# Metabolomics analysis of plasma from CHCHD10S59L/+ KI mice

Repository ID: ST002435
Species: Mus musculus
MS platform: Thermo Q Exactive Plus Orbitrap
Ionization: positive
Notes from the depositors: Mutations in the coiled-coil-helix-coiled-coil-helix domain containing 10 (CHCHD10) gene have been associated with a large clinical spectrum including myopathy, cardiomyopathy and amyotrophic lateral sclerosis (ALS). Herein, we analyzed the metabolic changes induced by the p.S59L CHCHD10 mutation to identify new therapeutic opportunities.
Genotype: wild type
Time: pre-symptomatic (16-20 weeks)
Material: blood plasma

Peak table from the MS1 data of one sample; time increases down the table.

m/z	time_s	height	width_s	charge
266.034	61	6.3e5	3	1
257.082	61	4.2e5	3	1
323.059	62	4.3e5	3	1
243.102	62	5.7e5	3	-
351.018	63	9.1e5	4	1
123.045	63	3.3e5	4	-
123.100	63	3.1e5	5	-
337.039	63	3.7e5	3	-
133.053	63	6.6e5	2	-
265.098	63	3.2e5	2	1
335.023	63	1.5e6	3	1
724.625	65	3.8e5	5	1
869.726	66	4.3e5	3	-
793.677	66	2.8e5	3	-
790.658	66	7.4e5	3	1
764.643	66	6.5e5	4	-
782.653	66	2.9e5	2	1
766.658	66	5.9e5	3	1
804.638	66	4.2e5	3	1
336.312	66	4.2e5	3	-
776.642	66	3.7e5	3	1
273.258	66	3.6e5	4	-
249.222	66	2.9e5	4	-
740.549	67	1.3e6	3	1
343.228	67	5.4e5	4	1
788.643	67	4.8e5	3	-
575.505	67	3.9e5	4	-
313.290	67	3.2e5	3	-
778.658	67	3.2e5	3	-
298.247	67	2.9e5	3	-
301.217	67	2.0e6	4	1
687.574	67	9.0e5	3	1
722.613	67	8.5e5	3	1
820.633	67	8.4e5	3	1
219.211	67	6.7e5	5	-
794.617	67	5.8e5	3	1
259.206	67	5.7e5	4	-
806.653	67	5.3e5	3	1
766.564	67	4.9e5	4	-
750.570	67	4.6e5	3	-
397.348	67	4.2e5	5	-
685.558	67	3.8e5	3	-
808.668	67	3.7e5	3	-
765.647	67	3.5e5	3	-
647.543	67	3.3e5	3	-
647.579	67	3.0e5	2	-
601.521	67	2.9e5	3	-
818.617	67	2.8e5	2	-
679.569	67	1.7e6	4	1
712.591	67	1.7e6	3	1
279.196	67	1.4e6	4	1
632.397	67	1.3e6	3	-
243.211	67	1.2e6	5	1
784.576	67	9.5e5	4	-
710.575	67	6.8e5	3	1
215.180	67	6.1e5	5	-
792.673	67	5.7e5	3	-
792.578	67	5.3e5	4	1
780.637	67	5.0e5	3	-
287.274	67	4.6e5	5	-
822.647	67	4.6e5	3	1
762.600	67	4.6e5	3	-
241.196	67	4.5e5	6	-
730.600	67	4.4e5	4	1
605.480	67	3.8e5	4	-
639.343	67	3.4e5	3	-
603.537	67	2.7e5	4	-
719.564	67	2.0e6	3	1
693.548	67	1.8e6	3	1
770.594	67	1.6e6	4	1
714.606	67	1.6e6	3	1
115.055	67	1.4e6	7	-
786.591	67	1.2e6	4	-
695.562	67	8.8e5	3	-
257.227	67	8.3e5	5	-
701.553	67	8.1e5	3	1
189.164	67	7.6e5	6	-
128.063	67	6.8e5	6	-
728.585	67	5.9e5	3	1
201.164	67	5.4e5	7	-
161.096	67	4.8e5	6	-
796.633	67	4.4e5	3	1
760.590	67	4.2e5	3	1
141.070	67	4.1e5	5	-
203.144	67	4.0e5	5	-
743.562	67	3.6e5	4	-
615.500	67	3.6e5	3	-
802.586	67	3.5e5	5	-
636.558	67	3.3e5	2	-
327.218	67	3.1e5	3	-
276.205	67	3.0e5	3	-
734.573	67	3.0e5	2	-
746.597	67	2.9e5	3	-
249.149	67	2.8e5	4	-
285.259	67	2.7e5	4	-
231.139	67	2.7e5	4	-
243.175	67	2.6e5	3	-
615.370	68	1.9e6	3	1
315.196	68	1.7e6	5	-
752.585	68	1.6e6	4	1
